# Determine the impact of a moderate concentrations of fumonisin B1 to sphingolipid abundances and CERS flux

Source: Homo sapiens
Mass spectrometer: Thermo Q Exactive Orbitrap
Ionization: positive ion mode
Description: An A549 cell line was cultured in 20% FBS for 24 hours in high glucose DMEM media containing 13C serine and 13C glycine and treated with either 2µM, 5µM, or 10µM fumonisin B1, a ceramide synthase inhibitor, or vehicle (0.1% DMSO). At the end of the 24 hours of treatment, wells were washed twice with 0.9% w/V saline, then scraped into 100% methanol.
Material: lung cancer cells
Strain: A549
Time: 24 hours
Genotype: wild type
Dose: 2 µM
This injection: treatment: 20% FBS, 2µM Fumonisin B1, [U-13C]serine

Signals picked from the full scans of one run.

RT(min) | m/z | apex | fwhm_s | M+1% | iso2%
1.27 | 309.090 | 2.4e6 | 5 | 3 | -
1.28 | 617.172 | 5.7e6 | 6 | 18 | 7
1.28 | 615.166 | 4.1e6 | 6 | 30 | -
1.33 | 258.110 | 1.1e7 | 6 | 9 | 1
1.43 | 256.821 | 3.7e6 | 13 | - | -
1.43 | 254.824 | 2.9e6 | 13 | - | -
1.55 | 384.916 | 2.1e6 | 21 | 6 | -
1.58 | 244.954 | 1.3e7 | 26 | 5 | 33
1.62 | 466.919 | 2.1e6 | 22 | - | -
1.64 | 326.957 | 2.2e6 | 27 | 7 | 28
1.65 | 260.928 | 4.0e6 | 23 | 5 | 42
1.69 | 408.960 | 3.7e6 | 25 | - | -
1.71 | 490.964 | 3.1e6 | 19 | 12 | -
1.73 | 280.092 | 3.2e6 | 14 | - | -
1.76 | 597.011 | 3.4e6 | 14 | 13 | 4
1.77 | 433.005 | 1.1e7 | 17 | 10 | -
1.77 | 515.008 | 7.4e6 | 14 | 12 | -
1.78 | 268.999 | 3.4e7 | 24 | 6 | -
1.78 | 366.976 | 2.5e6 | 18 | 9 | 8
1.79 | 351.002 | 9.8e6 | 19 | 9 | 2
1.79 | 448.979 | 2.2e6 | 15 | 11 | 7
1.80 | 284.972 | 6.3e6 | 21 | 6 | 1
4.61 | 362.217 | 4.3e6 | 15 | 19 | 2
4.90 | 393.286 | 3.0e6 | 5 | 22 | 2
4.95 | 378.212 | 1.1e7 | 6 | 19 | 2
5.02 | 484.348 | 6.2e6 | 15 | 25 | 4
5.02 | 616.427 | 5.0e6 | 13 | 29 | -
5.02 | 396.296 | 3.6e6 | 17 | - | -
5.02 | 405.283 | 2.8e6 | 12 | 43 | -
5.02 | 383.270 | 2.8e6 | 12 | 42 | -
5.02 | 704.480 | 2.6e6 | 11 | 32 | 8
5.02 | 427.296 | 2.4e6 | 12 | 45 | -
5.03 | 528.375 | 6.0e6 | 14 | 27 | -
5.03 | 572.401 | 5.7e6 | 14 | 28 | -
5.03 | 440.322 | 5.3e6 | 15 | 22 | 3
5.03 | 660.453 | 3.8e6 | 12 | 32 | 6
5.14 | 223.064 | 2.2e6 | 30 | 6 | 10
5.26 | 498.364 | 2.7e6 | 9 | 25 | 4
5.26 | 542.391 | 2.4e6 | 10 | 28 | 4
5.26 | 454.338 | 2.4e6 | 10 | 26 | 3
